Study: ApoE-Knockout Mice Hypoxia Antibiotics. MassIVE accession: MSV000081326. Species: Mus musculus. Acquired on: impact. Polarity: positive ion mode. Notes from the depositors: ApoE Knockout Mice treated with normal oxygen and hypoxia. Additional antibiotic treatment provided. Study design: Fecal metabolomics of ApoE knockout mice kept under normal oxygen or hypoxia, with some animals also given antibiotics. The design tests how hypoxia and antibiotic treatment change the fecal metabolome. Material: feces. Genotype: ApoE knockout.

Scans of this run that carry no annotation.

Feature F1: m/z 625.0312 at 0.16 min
m/z 475.9939/54; 477.9896/81; 540.0063/145; 558.0151/57; 622.0279/999; 623.0307/339.

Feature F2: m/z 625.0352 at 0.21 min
m/z 393.9710/50; 475.9935/48; 477.9880/69; 540.0052/149; 541.0081/45; 558.0159/59; 622.0286/999; 623.0312/334.

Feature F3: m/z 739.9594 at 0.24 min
m/z 148.0051/448; 148.0616/429; 169.9871/930; 273.0190/354; 294.9988/465; 316.9822/498; 398.0296/304; 420.0158/459; 622.0275/999; 623.0266/423.

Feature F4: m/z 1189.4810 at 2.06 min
m/z 337.2523/125; 462.2668/999; 463.2705/236; 478.2614/203; 480.2771/738; 481.2800/199; 498.2875/568; 499.2910/143; 514.2827/130; 516.2970/138.

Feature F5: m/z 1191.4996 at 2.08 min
m/z 337.2521/102; 462.2672/999; 463.2696/297; 480.2770/650; 481.2796/191; 498.2874/585; 499.2907/167; 516.2979/149; 1013.5734/116; 1031.5872/122.

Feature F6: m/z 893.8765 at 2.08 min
m/z 319.2413/49; 337.2522/222; 462.2666/999; 463.2693/311; 464.2666/98; 480.2764/428; 481.2799/125; 498.2872/225; 499.2904/74; 516.2952/61.

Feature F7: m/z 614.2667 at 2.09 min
m/z 126.0219/88; 208.0644/92; 227.1431/75; 319.2412/102; 337.2522/393; 338.2551/91; 462.2663/999; 463.2694/282; 464.2672/85; 480.2766/140.

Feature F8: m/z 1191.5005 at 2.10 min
m/z 337.2517/110; 462.2672/999; 463.2695/280; 480.2769/675; 481.2807/224; 498.2879/539; 499.2906/150; 516.2974/127; 1013.5779/97; 1031.5883/86.

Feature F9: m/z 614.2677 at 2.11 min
m/z 126.0217/104; 208.0635/103; 227.1425/117; 319.2402/129; 337.2521/391; 338.2550/99; 462.2661/999; 463.2691/363; 464.2669/106; 480.2754/172.

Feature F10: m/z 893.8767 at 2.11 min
m/z 319.2439/76; 337.2526/259; 338.2574/87; 462.2661/999; 463.2705/320; 464.2678/100; 480.2752/542; 481.2793/135; 498.2861/275; 499.2905/90.

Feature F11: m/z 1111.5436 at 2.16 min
m/z 337.2529/167; 462.2665/999; 463.2696/283; 464.2663/98; 478.2603/95; 480.2759/827; 481.2798/285; 498.2872/513; 499.2896/149; 516.2957/112.

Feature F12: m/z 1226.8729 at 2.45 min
m/z 337.2525/41; 355.2638/681; 356.2671/142; 373.2745/999; 374.2772/208; 391.2839/151; 817.5807/51.

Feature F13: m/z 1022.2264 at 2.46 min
m/z 337.2525/83; 355.2632/853; 356.2659/266; 373.2737/999; 374.2766/281; 375.2799/43; 391.2833/138.

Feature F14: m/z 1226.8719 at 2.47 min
m/z 337.2527/50; 355.2639/575; 356.2668/134; 373.2748/999; 374.2773/250; 391.2840/144.

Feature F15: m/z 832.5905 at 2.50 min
m/z 353.2471/829; 354.2495/254; 355.2616/259; 371.2572/616; 372.2605/175; 373.2722/237; 389.2682/999; 390.2716/314; 407.2783/599; 429.2599/227.

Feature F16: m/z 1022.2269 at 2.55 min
m/z 337.2526/66; 355.2637/626; 356.2665/134; 373.2740/999; 374.2768/197; 391.2840/672; 392.2870/161; 817.5780/41.

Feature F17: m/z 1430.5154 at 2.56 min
m/z 337.2516/58; 355.2632/435; 356.2666/112; 373.2736/999; 374.2765/233; 391.2836/938; 392.2866/280; 393.2898/45; 817.5792/195; 818.5809/120.

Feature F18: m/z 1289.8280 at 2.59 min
m/z 355.2628/488; 356.2665/175; 357.2773/303; 373.2742/999; 374.2751/276; 389.2693/127; 391.2834/739; 392.2899/185; 407.2801/229; 409.2921/192.

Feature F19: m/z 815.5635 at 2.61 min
m/z 353.2476/56; 355.2634/357; 356.2664/71; 371.2570/45; 373.2739/999; 374.2767/166.

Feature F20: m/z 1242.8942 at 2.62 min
m/z 355.2633/82; 373.2750/999; 374.2775/233; 391.2841/82; 426.3215/310; 427.3244/65; 817.5805/242; 818.5839/113.

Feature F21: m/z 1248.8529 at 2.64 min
m/z 355.2634/244; 373.2731/870; 374.2768/680; 426.3208/364; 427.3239/276; 431.2766/999; 432.2793/262; 818.5824/217; 819.5846/167; 839.5620/316.

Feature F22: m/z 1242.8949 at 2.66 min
m/z 355.2636/310; 356.2665/80; 373.2744/999; 374.2772/215; 391.2849/113; 426.3214/692; 427.3242/161; 431.2764/53; 817.5807/347; 818.5846/162.

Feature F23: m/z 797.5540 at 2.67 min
m/z 245.1537/50; 337.2517/71; 353.2469/163; 355.2630/999; 356.2671/265; 357.2689/42; 371.2566/109; 373.2733/524; 374.2770/124; 389.2680/167.

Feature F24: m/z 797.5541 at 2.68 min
m/z 245.1540/64; 335.2347/58; 353.2477/159; 355.2627/999; 356.2653/242; 357.2760/86; 371.2567/135; 373.2730/570; 374.2769/127; 389.2680/198.

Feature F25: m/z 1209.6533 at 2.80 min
m/z 202.0844/40; 313.1530/336; 314.1552/55; 315.1685/52; 325.1532/171; 615.3148/999; 616.3178/345; 617.3289/373; 618.3318/117; 619.3427/69.

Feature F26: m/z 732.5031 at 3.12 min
m/z 124.9972/57; 184.0744/319; 185.0756/46; 252.2732/46; 270.2789/64; 282.2790/189; 300.2914/283; 301.2936/77; 318.3011/999; 319.3030/363.

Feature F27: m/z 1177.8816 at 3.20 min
m/z 339.2682/77; 357.2804/999; 358.2832/395; 375.2899/291; 376.2926/55; 785.5918/234; 786.5945/109.

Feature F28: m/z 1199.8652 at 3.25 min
m/z 413.2657/53; 415.2826/999; 416.2856/254; 417.2880/43; 433.2921/250; 434.2962/60; 807.5726/166; 808.5757/96.

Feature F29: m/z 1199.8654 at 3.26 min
m/z 413.2661/223; 414.2690/59; 415.2822/999; 416.2853/249; 417.2872/41; 433.2931/221; 434.2964/78; 807.5735/149; 808.5759/96.

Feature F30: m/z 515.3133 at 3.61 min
m/z 104.1070/338; 146.9820/250; 313.2743/275; 459.2473/999; 460.2505/109.

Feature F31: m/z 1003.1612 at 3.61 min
m/z 104.1069/344; 184.0740/316; 459.2491/298; 478.3251/78; 496.3397/999; 497.3411/327; 518.3211/821; 519.3249/249; 991.6674/169; 992.6717/92.

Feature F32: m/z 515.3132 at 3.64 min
m/z 104.1071/379; 146.9816/196; 313.2733/273; 459.2473/999; 460.2499/114; 478.3265/42.

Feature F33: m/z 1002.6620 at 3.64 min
m/z 104.1072/452; 184.0734/383; 459.2497/342; 478.3293/68; 496.3387/999; 497.3424/285; 518.3199/782; 519.3253/269; 991.6716/150; 992.6732/74.

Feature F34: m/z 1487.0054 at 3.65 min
m/z 104.1062/133; 184.0733/119; 478.3293/54; 496.3394/999; 497.3422/305; 498.3446/109; 518.3217/51; 991.6697/397; 992.6730/248; 993.6752/84.

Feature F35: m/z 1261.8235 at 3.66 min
m/z 104.1065/444; 184.0732/143; 459.2459/311; 496.3387/269; 510.3507/71; 518.3213/999; 519.3229/301; 520.3262/85; 1013.6535/277; 1014.6562/162.

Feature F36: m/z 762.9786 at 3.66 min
m/z 104.1067/810; 184.0734/999; 185.0802/103; 191.1052/95; 459.2463/835; 460.2521/217; 496.3364/128; 515.3110/148; 518.3172/442; 519.3230/147.

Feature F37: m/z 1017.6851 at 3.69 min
m/z 104.1064/173; 184.0737/999; 459.2468/96; 496.3392/521; 497.3432/202; 518.3220/183; 519.3226/86; 522.3553/444; 523.3586/83; 1017.6830/113.

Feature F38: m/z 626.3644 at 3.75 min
m/z 165.0921/181; 286.0654/111; 292.3008/158; 477.9912/107; 478.9949/100; 534.3149/99; 541.0129/174; 542.0184/114; 623.0289/999; 624.0338/365.

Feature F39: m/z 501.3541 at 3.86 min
m/z 104.1101/135; 171.0854/82; 184.0723/121; 277.1764/101; 443.2530/84; 445.2700/112; 459.2467/130; 498.3487/85; 499.3372/95; 501.3522/999.

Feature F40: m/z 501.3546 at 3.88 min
m/z 104.1082/56; 133.1044/53; 146.9804/60; 173.1347/51; 175.0896/53; 187.1479/51; 277.1734/53; 445.2759/60; 499.3622/92; 501.3541/999.

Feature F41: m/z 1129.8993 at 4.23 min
m/z 163.1490/41; 177.1632/45; 195.1377/50; 245.2278/49; 263.2003/50; 323.2726/63; 341.2822/150; 342.2885/42; 359.2947/999; 360.2971/251.

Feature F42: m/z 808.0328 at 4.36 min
m/z 104.1066/566; 105.1105/171; 184.0738/881; 341.3028/87; 487.2762/999; 488.2789/306; 489.2807/92; 546.3517/781; 547.3566/340; 805.5372/85.

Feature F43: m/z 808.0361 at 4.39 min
m/z 104.1061/271; 146.9826/78; 184.0743/999; 185.0739/76; 487.2788/478; 488.2861/154; 546.3509/290; 547.3541/108; 548.3492/64; 628.5440/54.

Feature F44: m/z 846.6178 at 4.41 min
m/z 104.1070/261; 146.9833/55; 487.2795/629; 488.2822/181; 546.3527/999; 547.3547/287.

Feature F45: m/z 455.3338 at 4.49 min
m/z 109.1026/83; 115.0376/202; 163.0768/59; 165.0924/59; 170.0281/67; 184.0717/65; 189.1283/65; 238.9096/63; 363.2799/72; 455.3329/999.

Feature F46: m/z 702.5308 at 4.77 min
m/z 86.0985/96; 151.1510/101; 177.1126/119; 184.0733/999; 185.0769/121; 340.3012/65; 366.2109/60; 371.2278/69; 501.2906/59; 503.3026/64.

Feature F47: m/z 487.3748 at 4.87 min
m/z 119.0869/47; 128.0552/52; 138.0945/47; 143.0168/55; 197.0798/75; 292.1604/45; 337.2761/60; 443.2574/48; 485.3629/64; 487.3706/999.

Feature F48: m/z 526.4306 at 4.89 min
m/z 81.0711/67; 104.0838/66; 104.1086/196; 125.0019/86; 133.0874/177; 184.0743/999; 185.0806/113; 327.1986/111; 341.3033/77; 524.3585/86.

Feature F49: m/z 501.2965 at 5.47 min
m/z 95.0844/33; 123.1191/26; 136.0476/27; 140.0673/27; 175.0340/27; 209.0492/34; 273.1207/29; 481.2531/31; 499.2595/37; 501.2966/999.

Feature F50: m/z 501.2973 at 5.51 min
m/z 106.1033/32; 162.0687/31; 201.1639/32; 215.0633/31; 269.0815/44; 282.2926/31; 299.9692/31; 304.1396/32; 327.2832/31; 501.2974/999.

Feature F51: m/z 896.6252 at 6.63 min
m/z 264.2688/150; 282.2777/510; 283.2805/97; 300.2892/294; 536.5018/187; 537.5106/116; 554.5140/999; 555.5170/188; 572.5223/581; 573.5268/204.

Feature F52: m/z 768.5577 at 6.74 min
m/z 86.0986/94; 146.9811/346; 184.0738/999; 185.0782/67; 585.4810/86; 586.4916/71; 709.4962/84; 710.4808/66; 711.4936/68; 768.5558/101.

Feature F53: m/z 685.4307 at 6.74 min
m/z 184.0715/109; 236.2385/136; 264.2666/228; 300.2946/160; 496.2716/174; 497.2785/117; 609.4076/144; 648.6059/125; 666.6398/114; 685.4348/999.

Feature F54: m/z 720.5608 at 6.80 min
m/z 119.0859/337; 120.0878/62; 184.0740/999; 185.0786/117; 222.1085/55; 250.2501/55; 264.1164/67; 268.2656/47; 282.2737/60; 717.5211/45.

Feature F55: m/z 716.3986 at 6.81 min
m/z 119.0858/999; 120.0881/128; 129.0523/96; 133.0661/75; 171.0149/63; 184.0746/206; 237.0994/96; 271.1352/68; 303.1825/138; 304.1817/84.

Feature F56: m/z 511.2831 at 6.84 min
m/z 142.9393/999; 147.1182/124; 160.9483/142; 284.2736/65; 319.2563/68; 377.1994/55.

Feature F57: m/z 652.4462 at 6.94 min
m/z 218.1549/999; 219.1583/158; 264.2737/61; 435.3007/762; 436.3040/351; 437.3096/52.

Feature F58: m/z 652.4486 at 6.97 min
m/z 164.9218/111; 174.0914/100; 218.1549/882; 219.1554/273; 258.1852/102; 264.2662/239; 282.2786/121; 435.3003/999; 436.3044/243; 437.3145/100.

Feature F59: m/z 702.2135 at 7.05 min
m/z 167.0548/297; 184.0733/386; 223.0648/478; 225.0435/411; 285.0087/326; 299.0616/731; 341.0168/279; 355.0700/999; 359.0276/458; 371.0989/266.

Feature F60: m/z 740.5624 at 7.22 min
m/z 133.1046/70; 146.9879/68; 184.0738/273; 382.2277/105; 389.2480/83; 438.2840/72; 578.4319/72; 621.4103/77; 737.5001/70; 740.5659/999.

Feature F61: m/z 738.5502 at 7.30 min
m/z 111.0751/70; 117.0919/83; 146.9844/85; 175.1400/117; 184.0732/398; 185.0767/185; 272.2532/81; 415.8903/74; 735.5751/72; 738.5463/999.

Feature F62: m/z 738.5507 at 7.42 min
m/z 164.0142/55; 176.1381/44; 179.1182/50; 184.0745/361; 185.0773/79; 438.2673/45; 496.3367/49; 516.8501/47; 734.8380/45; 738.5495/999.

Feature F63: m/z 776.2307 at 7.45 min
m/z 223.0638/402; 285.0111/342; 297.0845/249; 299.0622/774; 300.0633/241; 355.0700/999; 356.0707/402; 359.0303/362; 360.0287/251; 371.1008/414.

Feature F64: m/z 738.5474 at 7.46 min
m/z 117.0897/83; 184.0737/227; 198.9755/46; 282.2851/39; 483.8124/40; 554.3582/38; 573.0181/55; 612.9214/46; 735.5475/52; 738.5505/999.

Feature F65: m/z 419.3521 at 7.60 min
m/z 97.0578/70; 99.0435/68; 109.0632/64; 125.0576/126; 153.0550/999; 154.0578/141; 165.0947/77; 177.1805/77; 216.8897/66; 231.1285/74.

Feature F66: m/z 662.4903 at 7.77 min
m/z 101.0612/76; 117.0919/78; 184.0879/85; 320.3177/76; 372.2607/120; 416.2599/87; 594.5076/999; 594.7187/85; 595.5102/307; 600.5557/99.

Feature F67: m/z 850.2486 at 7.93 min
m/z 223.0641/353; 225.0411/222; 281.0550/227; 297.0806/210; 299.0610/502; 355.0714/999; 356.0731/370; 357.0650/222; 359.0270/341; 371.1031/302.
